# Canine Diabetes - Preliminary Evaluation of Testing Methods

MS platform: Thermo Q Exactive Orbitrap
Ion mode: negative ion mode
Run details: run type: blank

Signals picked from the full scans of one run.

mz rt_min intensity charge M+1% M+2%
118.016 0.06 4.6e6 - - -
132.868 0.06 4.2e5 - - -
118.993 0.06 1.6e5 - - -
82.954 0.06 1.4e8 - - -
112.985 0.06 5.0e7 - - -
165.986 0.06 3.7e6 - - -
199.035 0.06 2.7e6 - - -
182.879 0.06 1.9e6 - - -
84.990 0.06 1.1e6 - - -
184.876 0.06 7.5e5 - - -
792.531 0.06 6.3e5 1 49 -
820.560 0.06 4.8e5 - - -
115.921 0.06 4.0e5 - - -
162.982 0.06 3.6e5 - - -
134.865 0.06 3.3e5 - - -
116.928 0.07 7.4e6 - - -
209.834 0.07 1.2e6 - - -
117.929 0.07 9.1e5 - - -
106.041 0.07 8.8e5 - - -
179.841 0.07 4.9e5 - - -
844.561 0.07 4.6e5 - - -
181.838 0.07 4.4e5 - - -
570.042 0.07 4.2e5 - - -
114.934 0.07 3.6e5 - - -
174.887 0.07 3.4e5 - - -
572.039 0.07 3.3e5 - - -
177.845 0.07 2.9e5 - - -
288.712 0.07 2.8e5 - - -
290.710 0.07 2.3e5 - - -
286.715 0.07 1.8e5 - - -
205.839 0.07 4.1e6 - - -
207.837 0.07 3.8e6 - - -
161.850 0.07 6.3e5 - - -
163.847 0.07 5.8e5 - - -
109.041 0.07 5.8e5 - - -
125.873 0.07 5.3e5 - - -
121.052 0.07 5.1e5 - - -
215.868 0.07 4.0e5 - - -
127.870 0.07 2.7e5 - - -
203.844 0.07 2.7e5 - - -
120.057 0.07 2.3e5 - - -
163.063 0.07 2.3e5 - - -
830.592 0.07 1.6e5 - - -
802.559 0.07 1.6e5 - - -
190.928 0.07 6.9e6 1 4 3
180.900 0.07 4.9e6 1 3 31
146.939 0.07 4.8e6 - - -
170.871 0.07 3.2e6 - - -
172.868 0.07 1.9e6 - - -
136.910 0.07 1.5e6 - - -
126.881 0.07 1.2e6 - - -
177.900 0.07 7.9e5 - - -
298.835 0.07 7.5e5 - - -
128.878 0.07 7.0e5 - - -
326.830 0.07 6.0e5 - - -
316.801 0.07 6.0e5 - - -
164.927 0.07 5.7e5 - - -
306.772 0.07 5.7e5 - - -
308.769 0.07 5.5e5 - - -
188.933 0.07 5.2e5 - - -
336.859 0.07 5.1e5 - - -
138.907 0.07 5.0e5 - - -
318.798 0.07 3.8e5 - - -
240.911 0.07 3.5e5 - - -
300.832 0.07 3.5e5 - - -
167.871 0.07 3.4e5 - - -
144.943 0.07 3.2e5 - - -
133.910 0.07 3.2e5 - - -
174.865 0.07 3.2e5 - - -
178.905 0.07 3.1e5 - - -
189.931 0.07 2.8e5 - - -
255.822 0.07 2.7e5 - - -
230.882 0.07 2.7e5 - - -
187.861 0.07 2.5e5 - - -
257.819 0.07 2.2e5 - - -
217.865 0.07 2.2e5 - - -
248.887 0.07 2.2e5 - - -
92.919 0.07 2.1e5 - - -
288.806 0.07 2.1e5 - - -
328.828 0.07 2.0e5 - - -
168.876 0.07 1.7e5 - - -
310.767 0.07 1.6e5 - - -
290.803 0.07 1.6e5 - - -
189.858 0.07 1.5e5 - - -
187.929 0.08 1.8e6 - - -
143.939 0.08 9.6e5 - - -
102.949 0.08 4.3e5 - - -
258.915 0.08 2.6e5 - - -
231.931 0.08 2.5e5 1 12 -
166.924 0.08 2.0e5 - - -
310.857 0.08 1.9e5 - - -
179.896 0.08 1.7e5 - - -
96.969 0.08 4.5e5 - - -
84.009 0.08 2.7e5 - - -
130.015 0.08 2.5e5 - - -
178.884 0.08 1.1e6 1 3 -
88.004 0.08 1.1e6 - - -
103.003 0.08 1.6e5 - - -
185.913 0.09 2.6e5 - - -
102.957 0.10 2.5e5 - - -
